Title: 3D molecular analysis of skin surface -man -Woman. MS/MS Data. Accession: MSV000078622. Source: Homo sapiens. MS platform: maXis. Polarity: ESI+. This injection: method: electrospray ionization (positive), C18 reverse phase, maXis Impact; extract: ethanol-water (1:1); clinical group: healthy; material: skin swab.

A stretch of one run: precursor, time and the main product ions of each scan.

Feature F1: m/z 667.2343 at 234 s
m/z 577.974 (100), m/z 618.867 (93), m/z 130.042 (87), m/z 468.670 (82), m/z 561.067 (80), m/z 165.087 (79), m/z 411.137 (77), m/z 508.189 (74), m/z 365.143 (72), m/z 299.969 (71), m/z 358.085 (71), m/z 592.514 (71), m/z 623.281 (69), m/z 410.237 (67), m/z 605.097 (67), m/z 350.202 (64), m/z 535.288 (64), m/z 537.971 (64), m/z 562.770 (64), m/z 440.149 (62), m/z 542.189 (62), m/z 326.010 (59), m/z 404.966 (59), m/z 406.662 (59), m/z 267.121 (57), m/z 297.101 (57), m/z 661.383 (56), m/z 665.283 (56)

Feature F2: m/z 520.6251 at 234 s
m/z 441.264 (100), m/z 199.122 (70), m/z 254.133 (66), m/z 353.880 (64), m/z 168.110 (63), m/z 221.135 (63), m/z 428.000 (63), m/z 287.193 (59), m/z 506.311 (59), m/z 513.298 (59), m/z 408.208 (58), m/z 502.186 (58), m/z 138.064 (57), m/z 314.080 (57), m/z 451.155 (57), m/z 144.070 (54), m/z 330.199 (53), m/z 367.188 (53), m/z 427.070 (53), m/z 386.139 (52), m/z 484.339 (52), m/z 307.160 (51), m/z 309.165 (51), m/z 435.235 (51), m/z 518.215 (51), m/z 455.031 (49), m/z 505.160 (49), m/z 177.106 (48)

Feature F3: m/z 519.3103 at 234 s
m/z 221.142 (100), m/z 155.096 (79), m/z 199.126 (72), m/z 124.086 (62), m/z 519.309 (62), m/z 353.711 (52), m/z 475.107 (52), m/z 480.191 (51), m/z 224.160 (50), m/z 243.146 (50), m/z 357.249 (50), m/z 272.226 (48), m/z 123.155 (47), m/z 342.240 (47), m/z 401.226 (47), m/z 490.137 (47), m/z 323.220 (46), m/z 353.217 (46), m/z 489.481 (45), m/z 192.080 (44), m/z 310.055 (44), m/z 391.086 (44), m/z 417.183 (44), m/z 517.278 (44), m/z 177.112 (42), m/z 435.210 (42), m/z 467.081 (41), m/z 500.266 (41)

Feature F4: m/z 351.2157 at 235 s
m/z 351.215 (100), m/z 349.198 (10), m/z 266.157 (10), m/z 218.897 (10), m/z 322.870 (10), m/z 322.095 (9), m/z 291.033 (8), m/z 218.167 (8), m/z 233.072 (8), m/z 349.119 (7), m/z 178.944 (7), m/z 263.146 (6), m/z 277.144 (6), m/z 236.981 (6), m/z 349.260 (6), m/z 137.061 (5), m/z 112.993 (5), m/z 229.254 (4), m/z 230.114 (4), m/z 271.069 (3), m/z 291.111 (2), m/z 261.010 (2), m/z 348.784 (2), m/z 179.011 (1), m/z 201.121 (1)

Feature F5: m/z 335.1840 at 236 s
m/z 335.183 (100), m/z 333.162 (40), m/z 251.008 (22), m/z 212.809 (21), m/z 303.308 (21), m/z 112.951 (20), m/z 139.076 (19), m/z 333.124 (18), m/z 128.971 (15), m/z 285.334 (14), m/z 298.169 (13), m/z 265.141 (8), m/z 138.057 (7)

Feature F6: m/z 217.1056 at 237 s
m/z 217.104 (100), m/z 151.127 (45), m/z 142.125 (34), m/z 198.165 (28), m/z 125.033 (26), m/z 196.092 (23), m/z 155.035 (22), m/z 165.064 (20), m/z 215.051 (14)

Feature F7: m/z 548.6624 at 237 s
m/z 243.157 (100), m/z 527.015 (94), m/z 265.164 (89), m/z 363.992 (69), m/z 295.190 (63), m/z 221.139 (60), m/z 251.125 (60), m/z 276.843 (60), m/z 353.225 (60), m/z 301.104 (59), m/z 133.080 (55), m/z 541.004 (55), m/z 335.238 (54), m/z 177.115 (51), m/z 353.061 (49), m/z 475.190 (48), m/z 525.517 (48), m/z 529.320 (48), m/z 343.224 (47), m/z 384.237 (47), m/z 538.997 (47), m/z 186.079 (46), m/z 255.153 (46), m/z 486.153 (46), m/z 167.075 (45), m/z 276.161 (45), m/z 400.211 (45), m/z 385.190 (44)

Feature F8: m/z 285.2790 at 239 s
m/z 285.280 (100), m/z 212.073 (60), m/z 212.009 (56), m/z 247.056 (54), m/z 162.000 (50), m/z 207.097 (46), m/z 223.104 (45), m/z 215.755 (41), m/z 243.163 (41), m/z 283.146 (41), m/z 119.090 (40), m/z 226.916 (39), m/z 127.149 (38), m/z 223.252 (38), m/z 249.145 (38), m/z 265.245 (38), m/z 218.944 (36), m/z 222.088 (36), m/z 252.180 (36), m/z 283.267 (35), m/z 282.297 (30), m/z 193.994 (28), m/z 283.116 (23), m/z 243.222 (18)

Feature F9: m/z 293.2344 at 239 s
m/z 160.134 (100), m/z 181.064 (22), m/z 273.224 (22), m/z 122.097 (20), m/z 145.046 (20), m/z 162.139 (20), m/z 198.920 (20), m/z 291.166 (20), m/z 165.123 (18), m/z 277.960 (18), m/z 231.965 (17), m/z 288.828 (17), m/z 259.244 (16), m/z 122.150 (15), m/z 161.074 (15), m/z 189.047 (15), m/z 209.124 (15), m/z 191.108 (14), m/z 211.983 (14), m/z 161.135 (13), m/z 141.114 (10), m/z 169.945 (6)

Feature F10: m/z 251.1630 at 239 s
m/z 251.162 (100), m/z 249.148 (41), m/z 140.106 (24), m/z 195.018 (24), m/z 202.033 (22), m/z 144.919 (20), m/z 188.036 (18), m/z 143.986 (18), m/z 193.941 (17), m/z 134.969 (17), m/z 115.035 (16), m/z 135.080 (16), m/z 221.072 (16), m/z 187.150 (16), m/z 231.153 (15), m/z 193.996 (14), m/z 165.927 (14), m/z 112.086 (13), m/z 235.925 (13), m/z 249.105 (12), m/z 169.976 (12), m/z 249.076 (11), m/z 158.922 (10), m/z 233.154 (10), m/z 176.102 (4)

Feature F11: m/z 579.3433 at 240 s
m/z 265.161 (100), m/z 232.141 (71), m/z 300.679 (60), m/z 137.061 (59), m/z 293.906 (59), m/z 454.264 (56), m/z 221.137 (53), m/z 219.114 (52), m/z 397.224 (52), m/z 517.192 (52), m/z 315.206 (51), m/z 285.156 (50), m/z 276.158 (49), m/z 577.327 (49), m/z 299.080 (48), m/z 505.286 (48), m/z 221.084 (47), m/z 349.205 (47), m/z 481.060 (47), m/z 243.153 (46), m/z 555.519 (46), m/z 557.326 (46), m/z 531.180 (44), m/z 175.105 (43), m/z 199.126 (43), m/z 251.166 (43), m/z 475.238 (43), m/z 577.401 (43)

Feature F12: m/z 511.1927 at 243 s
m/z 511.192 (100), m/z 420.172 (60), m/z 429.150 (52), m/z 426.269 (51), m/z 473.170 (51), m/z 478.144 (48), m/z 497.252 (46), m/z 452.103 (45), m/z 437.268 (44), m/z 466.145 (44), m/z 475.268 (43), m/z 509.297 (41), m/z 143.104 (39), m/z 385.096 (39), m/z 436.274 (39), m/z 453.250 (37), m/z 315.998 (36), m/z 351.204 (35), m/z 444.170 (35), m/z 267.167 (33), m/z 440.178 (33), m/z 509.464 (33), m/z 415.924 (31), m/z 244.020 (29), m/z 422.476 (25), m/z 493.249 (25), m/z 471.164 (24), m/z 405.258 (23)
